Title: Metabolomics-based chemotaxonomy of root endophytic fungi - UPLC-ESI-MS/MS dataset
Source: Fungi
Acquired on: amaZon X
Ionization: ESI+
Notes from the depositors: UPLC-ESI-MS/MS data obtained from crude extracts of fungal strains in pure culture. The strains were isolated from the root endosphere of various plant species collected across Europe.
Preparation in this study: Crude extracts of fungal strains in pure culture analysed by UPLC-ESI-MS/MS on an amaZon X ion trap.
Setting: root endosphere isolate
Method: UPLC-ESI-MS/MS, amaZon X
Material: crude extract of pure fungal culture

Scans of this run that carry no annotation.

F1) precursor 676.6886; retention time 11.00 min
# m/z  intensity
563.2365  10000
336.0020  9736
549.2018  5664
350.0427  4763
337.0043  2664
463.1047  2664
564.1566  2001
449.0926  1562
217.9847  1498
232.0174  1259
351.0169  1082
550.1852  1041
354.0469  812
464.1367  710

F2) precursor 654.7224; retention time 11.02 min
# m/z  intensity
210.0446  10000
196.0292  7778
214.0233  4622
228.0429  3381
541.2455  2561
427.0651  2053
527.1906  1907
441.0855  1801
626.3692  1608
526.2410  1062
542.2928  906
200.0352  746
626.0922  726
627.3206  642
314.0126  629
328.0656  561
444.9631  534
197.0121  457

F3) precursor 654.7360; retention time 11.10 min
# m/z  intensity
210.0308  10000
196.0576  9995
214.0559  5195
441.0954  4070
541.2098  4055
527.1919  3311
228.0498  2893
427.0514  1625
626.3353  1527
211.0516  1147
542.2545  1058
528.2014  857
197.0179  718
314.0852  698
442.0706  671
215.0089  600
428.0197  526
459.0421  476

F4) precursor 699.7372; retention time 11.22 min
# m/z  intensity
654.3606  10000
655.3384  2289
210.0717  1130
196.0215  830
214.0245  538
541.2352  521
228.0340  402

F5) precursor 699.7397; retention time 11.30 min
# m/z  intensity
654.3806  10000
655.3332  3015
210.0572  1133
196.0319  715
214.0217  626

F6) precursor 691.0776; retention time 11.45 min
# m/z  intensity
350.0579  10000
563.2620  9790
577.2571  5752
336.0364  5356
463.0984  3420
564.2573  2734
351.0692  1804
477.1341  1714
232.0627  1642
337.0540  1170
368.0432  1117
578.2094  1045
464.1277  818
250.0637  616
218.0214  550
670.3902  486
354.0421  467

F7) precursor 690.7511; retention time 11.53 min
# m/z  intensity
350.0657  10000
563.2234  7915
336.0411  4746
577.2787  4333
463.1004  2654
351.0488  2041
564.2169  1895
232.0547  1691
578.2844  1140
477.0973  1118
368.0376  1081
250.0521  710
218.0493  673
354.0086  581
337.0399  484

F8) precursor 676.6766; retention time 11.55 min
# m/z  intensity
335.9911  10000
563.2479  8086
350.0126  5728
668.3707  3459
549.2261  3442
463.1019  2561
218.0075  1537
350.9857  1508
550.2887  1500
336.9899  1411
564.3057  1214
449.0457  995
464.0847  972
353.9232  660
354.1284  623
210.0945  534
368.0103  498
352.0946  468

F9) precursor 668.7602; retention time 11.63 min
# m/z  intensity
210.0582  10000
228.0036  3516
541.2144  3362
196.0355  2352
214.0432  1804
441.0941  1541
640.3284  1432
555.2108  1392
211.0464  967
542.2324  839
455.1834  828
442.1049  487
200.0182  436

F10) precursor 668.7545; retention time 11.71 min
# m/z  intensity
210.0687  10000
541.2183  3340
228.0579  3206
441.0711  2272
214.0486  2219
196.0502  2115
555.2085  1292
211.0715  1003
640.3079  917
442.0939  828
200.0098  826
542.1411  798
455.0531  751
328.0354  415

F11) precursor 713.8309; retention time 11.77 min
# m/z  intensity
668.3850  10000
669.3264  2230
210.0606  1792
228.0381  657
541.2352  472

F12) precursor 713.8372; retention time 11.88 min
# m/z  intensity
668.3819  10000
669.3323  2312
210.0600  1832
640.4044  685
696.4043  676

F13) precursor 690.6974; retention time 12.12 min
# m/z  intensity
350.0417  10000
563.2399  7510
336.0122  4426
577.2261  4109
463.0723  2559
232.0338  1941
564.2337  1929
351.0492  1667
578.2731  1313
368.0535  874
477.0916  803
336.9727  668
218.0236  652
464.0757  562
236.0018  556
565.2283  451
354.0649  406

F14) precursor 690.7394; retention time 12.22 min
# m/z  intensity
350.0269  10000
563.2314  8413
336.0185  4067
577.2733  3933
463.0981  2524
564.2629  1996
351.0488  1971
231.9990  1437
477.1425  1200
578.2604  1119
337.0321  787
368.0908  724
217.9894  599
249.9791  432

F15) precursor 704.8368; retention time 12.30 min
# m/z  intensity
350.0437  10000
577.2524  7949
477.1481  2556
351.0451  1852
578.2330  1827
232.0221  1433
368.0039  757
478.1820  529

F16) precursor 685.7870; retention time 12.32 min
# m/z  intensity
668.3774  10000
669.3071  2432
210.0475  1799
556.2710  577
228.0306  575
211.0632  527

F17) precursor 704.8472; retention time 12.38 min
# m/z  intensity
350.0613  10000
577.2329  8730
578.2633  2472
477.1750  2424
351.0574  2109
232.0619  1930
368.0204  1042
478.1640  746
364.1085  583
591.3160  412
249.9931  401

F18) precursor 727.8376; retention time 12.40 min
# m/z  intensity
682.3994  10000
683.3716  2690
210.0502  2174
228.0566  1060
555.3073  564
455.0772  510

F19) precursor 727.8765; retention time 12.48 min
# m/z  intensity
682.4004  10000
683.3898  2944
210.0371  2395
228.0591  978
555.2743  892
455.1571  436

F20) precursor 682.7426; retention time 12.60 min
# m/z  intensity
210.0368  10000
555.2390  3125
228.0231  2979
455.1123  1893
556.2426  827
211.0462  823
654.3718  789
200.0219  642
328.0856  486

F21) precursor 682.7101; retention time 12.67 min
# m/z  intensity
210.0502  10000
555.2324  4512
228.0535  3777
455.1386  1812
211.0497  1256
676.3481  1209
677.3728  1188
556.2059  914
654.4111  769
456.1321  602
328.0419  532
200.0524  482
678.4214  435

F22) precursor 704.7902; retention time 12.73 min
# m/z  intensity
350.0270  10000
577.2727  8477
477.1324  2476
351.0420  2362
578.2749  2185
232.0228  1722
368.0119  1151
233.0140  508
579.3159  490
352.0349  438
249.9924  432

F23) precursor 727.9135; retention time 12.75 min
# m/z  intensity
682.4078  10000
210.0402  2260
683.3574  2164
228.0158  911
555.2864  812
455.1534  539
375.2183  420

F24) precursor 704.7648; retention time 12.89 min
# m/z  intensity
350.0337  10000
577.2327  8779
477.1358  2756
578.2500  2257
232.0290  2172
351.0740  1974
368.0343  1036
478.0882  555
684.3906  437
250.0194  410
579.3228  401

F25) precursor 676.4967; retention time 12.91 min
# m/z  intensity
336.0325  10000
563.2261  7710
350.0400  4946
549.1758  3633
463.1032  2321
656.5201  1626
218.0233  1591
337.0088  1313
564.2006  1279
354.0150  1129
232.0051  896
449.1115  885
550.2035  861
351.0535  770
368.0615  695
657.3726  630
464.1354  471
235.9954  456

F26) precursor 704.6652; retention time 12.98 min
# m/z  intensity
350.0395  10000
577.2686  8799
578.2542  2274
477.1801  2260
351.0267  2083
232.0511  1835
684.5734  1565
368.0501  1024
685.4171  864
250.0301  681
687.6210  603
686.6487  598
548.4255  522
478.1403  504
579.2872  486
685.6201  433
591.2634  414

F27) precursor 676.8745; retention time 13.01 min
# m/z  intensity
336.0053  10000
563.2352  9810
350.0425  6724
549.2266  4619
463.1355  3882
564.2175  2981
337.0229  1727
449.0767  1569
354.0211  1475
218.0299  1473
657.4467  1201
656.4153  1073
232.0521  891
659.4864  817
351.0887  776
658.5209  696
550.0931  591
464.2003  563

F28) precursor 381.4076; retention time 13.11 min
# m/z  intensity
362.1826  10000
295.1154  3477
362.9734  3208
338.0532  3062
128.0202  2983
256.1443  2771
297.9595  2590
223.9278  1738
158.0219  1547
322.0840  1226
363.2672  1201
364.0844  1117
142.9562  1106
299.9349  1037
212.0528  957
364.2755  790
283.1135  691
130.8813  623

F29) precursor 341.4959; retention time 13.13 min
# m/z  intensity
285.1971  10000
137.0272  8159
109.0910  6099
111.0220  5122
151.0885  3652
267.1514  3530
163.1005  2458
125.0767  2412
296.1660  2361
324.1764  1885
117.0698  1732
284.7471  1707
243.7646  1515
122.9917  1248
179.0218  1172
121.0141  1111
295.8965  1111
312.2092  1087

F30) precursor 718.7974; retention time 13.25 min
# m/z  intensity
591.2920  10000
364.0615  9326
350.0539  3035
592.2689  2119
365.0420  1885
491.1916  1809
575.4121  1183
246.0549  1130
231.9936  1113
477.1405  913
382.0489  661
368.0233  577
351.0434  514
593.3280  506

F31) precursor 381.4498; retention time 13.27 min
# m/z  intensity
364.1952  10000
363.1007  5352
362.0745  4849
337.0534  4622
324.1527  4343
294.2404  3958
183.0529  3462
347.2404  2886
112.0410  2529
296.3029  2419
322.3130  2231
324.2744  2043
336.2094  1825
140.0837  1403
111.1020  1285
221.8653  1201
310.8970  1109
299.1487  1022

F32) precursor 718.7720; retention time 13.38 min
# m/z  intensity
591.2706  10000
364.0805  6982
575.4716  5142
350.0412  3677
592.3318  2356
491.1725  2085
576.4371  1760
700.6664  1687
365.0199  1342
701.4908  1112
477.1308  1093
577.4796  990
672.6252  953
232.0581  853
593.3320  762
246.0710  732
351.0573  645
698.4855  617

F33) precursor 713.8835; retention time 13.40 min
# m/z  intensity
696.4066  10000
668.3828  5469
697.3646  3301
669.3572  2051
418.1249  1726
693.4637  1505
210.0770  1422
695.5165  1022
694.5139  968
419.2410  873
711.6614  856
433.1283  757
541.2223  604
324.1714  536
457.2824  531
296.1660  443
400.0603  403

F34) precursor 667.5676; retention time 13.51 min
# m/z  intensity
649.6683  10000
296.2209  2869
650.6478  2734
326.2221  1674
631.6180  1458
372.2043  1238
324.1803  1144
351.1604  964
369.2058  869
354.1931  845
297.2456  789
353.2535  681
632.6472  632
308.2033  617
647.5311  555
368.2251  516
309.2014  481
662.3035  463

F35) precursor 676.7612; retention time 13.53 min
# m/z  intensity
336.0134  10000
563.2412  8647
350.0610  4971
549.2152  4041
463.0961  2712
564.2366  2203
337.0114  1624
449.0948  1400
218.0270  1232
232.0215  1207
351.0530  1044
292.8784  980
377.2147  955
550.1672  946
353.9622  891
464.1180  732
659.4177  731
368.0581  650

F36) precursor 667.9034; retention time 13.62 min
# m/z  intensity
311.1801  10000
283.1661  8799
662.3233  3740
649.6788  3337
369.2640  1370
647.5000  1265
296.2612  948
650.5513  795
351.1642  785
368.2081  686
370.2680  645
648.4194  625
352.1290  471
297.2051  451
631.5768  447
373.1255  436
386.2505  400

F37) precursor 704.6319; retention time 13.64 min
# m/z  intensity
655.4258  10000
564.4590  9150
686.6451  4971
656.4410  4243
425.0966  4165
579.4300  4087
565.4442  4084
687.6373  2306
685.7307  2164
408.2132  1708
350.0729  1583
310.1229  1550
577.2435  1499
580.4860  1479
701.5060  1407
654.3683  1343
684.5868  1300
525.4113  1198

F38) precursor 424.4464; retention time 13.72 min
# m/z  intensity
406.2067  10000
407.1730  3047
350.2310  1597
296.2304  1045
360.2216  550
351.2266  428
396.2415  415

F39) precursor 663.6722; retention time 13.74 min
# m/z  intensity
549.2150  10000
336.0068  8052
550.2192  2595
449.0613  2590
551.1368  1898
366.2001  1494
368.2514  1439
336.9591  1392
645.4197  1066
354.0268  963
607.2089  945
552.2394  906
450.0409  822
218.0066  732
269.2010  702
643.4459  606
661.4722  604
646.4521  590

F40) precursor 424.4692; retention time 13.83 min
# m/z  intensity
406.1906  10000
407.2363  2263
350.1980  1144
296.2813  946
404.2176  706
396.2126  613
351.2294  418

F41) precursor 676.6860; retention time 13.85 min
# m/z  intensity
336.0294  10000
563.2143  8931
350.0462  4968
549.1696  4822
564.2581  2607
463.1297  2328
336.9852  2000
354.0082  1455
218.0092  1434
464.0810  923
449.0972  903
232.0606  808
550.2399  779
368.0721  701
351.1342  649
465.0460  608
565.1904  522
355.0635  471

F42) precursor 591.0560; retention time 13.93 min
# m/z  intensity
312.1850  10000
338.2302  5601
572.5862  4167
294.2136  3030
573.6364  2404
313.1270  2067
296.2861  1598
339.1669  1132
574.5447  634
310.2233  447
297.2245  401

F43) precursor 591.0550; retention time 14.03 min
# m/z  intensity
312.2031  10000
572.5448  4802
338.1936  4023
294.1861  3062
296.2047  2395
573.5674  2188
313.2100  1587
339.1860  1176
324.2240  867
562.6144  661
310.2265  506
574.6410  463
570.3600  425

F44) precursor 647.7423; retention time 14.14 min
# m/z  intensity
513.1892  10000
645.4047  8848
340.2423  2998
629.3677  2654
418.8792  2496
603.4449  2151
616.2006  2140
514.2294  2096
263.0150  1914
463.1773  1903
391.0596  1799
626.0645  1660
380.0220  1420
535.2744  1371
464.0640  1243
284.9092  1219
628.2252  1218
615.3698  1215

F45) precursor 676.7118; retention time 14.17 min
# m/z  intensity
563.2299  10000
336.0233  8975
350.0335  5317
549.2526  4260
463.0636  3311
449.0847  1600
564.1780  1414
232.0373  1190
336.9840  1062
217.9612  1021
351.0873  949
354.0454  878
450.1205  825
550.1881  665
657.4557  652
355.1206  574
658.3861  551
367.9633  544

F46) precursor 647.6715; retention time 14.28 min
# m/z  intensity
645.4865  10000
629.4122  8989
349.0881  2859
630.3724  2334
367.1541  2206
517.2218  1681
241.1246  1550
223.0623  1200
603.2629  1187
264.1270  1185
253.0533  984
602.3037  950
385.0667  939
460.1760  876
489.2409  842
277.0959  812
229.0843  782
627.4174  763

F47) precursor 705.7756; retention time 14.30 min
# m/z  intensity
657.4136  10000
425.0861  6069
350.0500  4272
577.2875  3887
283.1143  3591
658.4457  2522
688.5104  1671
685.6327  1565
296.2179  1469
578.2768  1409
625.4169  1151
350.9478  1086
675.5494  997
308.9596  972
232.0100  896
492.1517  803
667.4957  800
686.6401  794

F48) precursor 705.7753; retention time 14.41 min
# m/z  intensity
350.0559  10000
577.2113  6758
477.1546  3679
685.4709  2434
578.1581  2379
688.4714  2314
364.0917  2261
587.3033  2003
659.2572  1976
686.3034  1654
367.9866  1636
503.2004  1478
479.3349  1433
626.2876  1282
232.1206  1233
491.1362  1214
621.1989  1196
687.5627  1170

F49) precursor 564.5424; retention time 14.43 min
# m/z  intensity
296.1969  10000
475.1302  3459
517.1996  2571
297.1862  1917
476.1005  1141
518.1971  844

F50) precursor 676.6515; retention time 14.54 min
# m/z  intensity
336.0005  10000
563.2125  9883
549.1825  5508
350.0025  5415
463.1109  3567
564.2131  2363
354.0272  2126
449.0464  1670
336.9615  1476
550.2161  1162
217.9862  984
367.9707  900
464.0999  845
352.0134  790
351.0321  788
557.4888  560
231.9568  523
656.3673  470

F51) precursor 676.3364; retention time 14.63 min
# m/z  intensity
541.2700  10000
336.0279  9155
563.2220  8164
388.9639  7158
418.9947  6929
657.3596  4858
350.0614  4214
549.2310  4016
655.3281  3669
542.3021  3372
463.1091  2379
656.3587  2115
564.2577  1768
654.3898  1707
351.0632  1604
217.9921  1593
390.0051  1417
337.0582  1353

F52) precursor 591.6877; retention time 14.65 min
# m/z  intensity
572.4581  10000
589.4240  7959
312.2610  6357
573.2808  5298
338.1841  4280
574.4228  4158
571.4032  3667
324.0400  3535
572.6301  3352
294.2914  3298
313.1728  2805
380.9601  2629
573.4844  2312
387.0404  1960
335.0245  1788
550.3143  1707
428.1799  1646
574.1839  1646

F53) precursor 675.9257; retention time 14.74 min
# m/z  intensity
336.0104  10000
563.2414  8999
350.0154  7505
463.1126  3411
549.1797  2788
541.2308  2559
564.3085  2136
354.0381  1770
656.3500  1649
419.0054  1498
388.9868  1495
217.9998  1250
449.0955  1191
336.9841  1144
550.1900  1124
657.3995  1019
464.1647  928
232.0361  865

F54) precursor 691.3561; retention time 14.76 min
# m/z  intensity
563.2175  10000
350.0167  9927
577.2529  8750
336.0614  4880
463.1304  2893
564.2880  2507
351.0095  2428
232.0107  1925
578.2332  1696
477.3007  1538
367.9951  1484
283.1848  1292
674.4637  1118
609.3107  1077
672.5093  1022
549.2983  1019
464.1566  984
250.0993  958

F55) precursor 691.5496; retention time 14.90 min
# m/z  intensity
685.4153  10000
686.4094  7422
563.2133  2766
350.0263  1925
687.4846  1909
577.2551  1541
336.0278  1224
515.2400  596
350.9695  596
463.1259  551
564.2262  537
578.2562  485

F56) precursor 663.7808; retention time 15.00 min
# m/z  intensity
607.3686  10000
551.2627  9751
552.2213  3352
608.3025  3030
495.1652  3020
496.1437  1913

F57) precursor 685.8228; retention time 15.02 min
# m/z  intensity
668.3821  10000
640.2308  3806
669.3388  2532
395.1779  928
665.4505  927
415.1475  917
635.2677  877
331.0544  706
611.9934  596
384.0532  523
641.2840  517
680.5843  503
667.2712  490
197.0216  470
610.3975  464
683.5141  442
468.9609  432

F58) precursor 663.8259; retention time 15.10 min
# m/z  intensity
551.2413  10000
607.2983  9897
552.2186  3372
495.1642  3164
608.3032  2859
496.1883  1807

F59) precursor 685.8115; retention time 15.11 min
# m/z  intensity
668.4011  10000
640.2975  3906
669.3829  1516
641.2853  1020
527.1267  792
586.4282  698
369.9593  687
195.9897  549
534.4289  531
528.0498  494
612.2411  490
669.6589  483
640.9309  477
683.8657  454
667.4232  442
656.4284  429

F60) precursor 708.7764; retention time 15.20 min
# m/z  intensity
663.4346  10000
607.3920  4167
664.3651  3230
608.3436  1801
552.2841  526
551.2310  487

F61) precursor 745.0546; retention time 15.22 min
# m/z  intensity
663.4162  10000
664.4108  5171
665.3821  1113
607.3248  994
608.2880  482

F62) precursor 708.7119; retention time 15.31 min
# m/z  intensity
663.3940  10000
607.3372  4102
664.3751  3328
608.3140  1843
551.2406  596
552.2557  587

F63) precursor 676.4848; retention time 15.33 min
# m/z  intensity
563.2602  10000
335.9737  9355
350.0270  4905
463.1119  3960
549.2373  3386
564.2382  3054
631.6342  2283
351.0165  1683
354.0156  1581
337.0128  1366
550.1509  1287
352.1443  1252
449.0490  1241
218.0224  1213
380.1659  1154
656.4395  999
353.1357  806
338.0206  775

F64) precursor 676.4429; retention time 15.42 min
# m/z  intensity
335.9929  10000
563.2236  8940
350.0337  6084
549.1999  5117
463.1092  3635
564.2458  2952
336.9482  2369
631.6692  1987
217.9889  1915
550.1893  1753
353.2437  1598
632.6526  1499
449.0549  1108
352.2565  1039
659.4937  911
338.1359  875
362.1111  826
603.3173  785

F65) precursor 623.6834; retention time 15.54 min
# m/z  intensity
367.0951  10000
621.2518  5142
604.4336  5098
604.2318  4910
606.5400  3870
603.5093  3025
577.2787  2778
605.5795  2659
379.2118  2499
223.9593  2072
339.2405  2025
592.3031  2020
477.0532  1886
326.2709  1780
547.2684  1631
579.5092  1582
567.2720  1503
473.3343  1486

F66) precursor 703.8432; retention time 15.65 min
# m/z  intensity
569.2955  10000
419.0016  7456
388.9572  7007
685.3655  4885
577.1920  3875
701.4177  3755
673.3922  2217
570.2749  2178
503.2074  2001
686.6015  1886
350.0027  1877
655.3152  1300
656.4748  1288
419.9819  1270
683.4907  1251
559.5358  1102
687.3796  1098
390.0402  870

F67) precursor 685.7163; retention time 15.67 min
# m/z  intensity
668.3701  10000
640.2905  8730
669.3151  4812
641.3426  1836
195.9717  1224
683.5087  702
213.9926  673
667.9824  626
533.3052  605
359.9592  562
667.6371  535
617.4498  531
599.3969  528
613.1709  495
277.1155  449
635.2104  444
309.3030  439
515.1779  438

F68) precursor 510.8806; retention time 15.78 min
# m/z  intensity
364.2309  10000
365.2307  2556
443.1864  2554
296.2347  823
444.1823  548
425.1888  427

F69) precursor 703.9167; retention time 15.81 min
# m/z  intensity
349.9484  10000
577.2534  7983
503.0902  7051
563.4252  6812
371.0218  4822
656.4138  4795
635.4901  4231
701.3374  3853
350.1260  3596
569.4042  3140
616.7414  2769
419.0530  2737
685.2010  2637
517.1472  2566
635.0222  2384
631.3054  2196
297.3348  2170
309.1098  2065

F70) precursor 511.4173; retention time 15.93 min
# m/z  intensity
443.1894  10000
296.2186  4343
444.1879  2966
425.2190  1538
297.2272  876
493.2714  782
426.2082  621

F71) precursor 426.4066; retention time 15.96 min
# m/z  intensity
368.1966  10000
322.2292  8125
324.2211  5854
323.2253  2440
369.2298  1956
325.1747  1841
382.1976  986
294.2180  712
296.2362  483
408.1792  415

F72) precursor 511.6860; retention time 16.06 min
# m/z  intensity
443.2086  10000
296.2411  3728
444.1696  3228
425.2473  1322
297.2574  799
493.2683  677
426.2378  548

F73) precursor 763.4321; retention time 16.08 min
# m/z  intensity
681.4286  10000
682.4326  5459
683.4451  1140
482.2713  826
663.3367  540
480.2854  528

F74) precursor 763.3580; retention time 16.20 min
# m/z  intensity
682.4100  10000
482.2130  5811
480.1930  3906
500.3772  2080
683.3575  1991
483.3045  1984
681.7911  1578
548.1802  1169
235.9553  1168
746.4286  1118
631.3705  927
702.3345  919
473.1471  810
436.2409  743
481.2688  729
681.4219  657
619.3066  617
683.5505  603
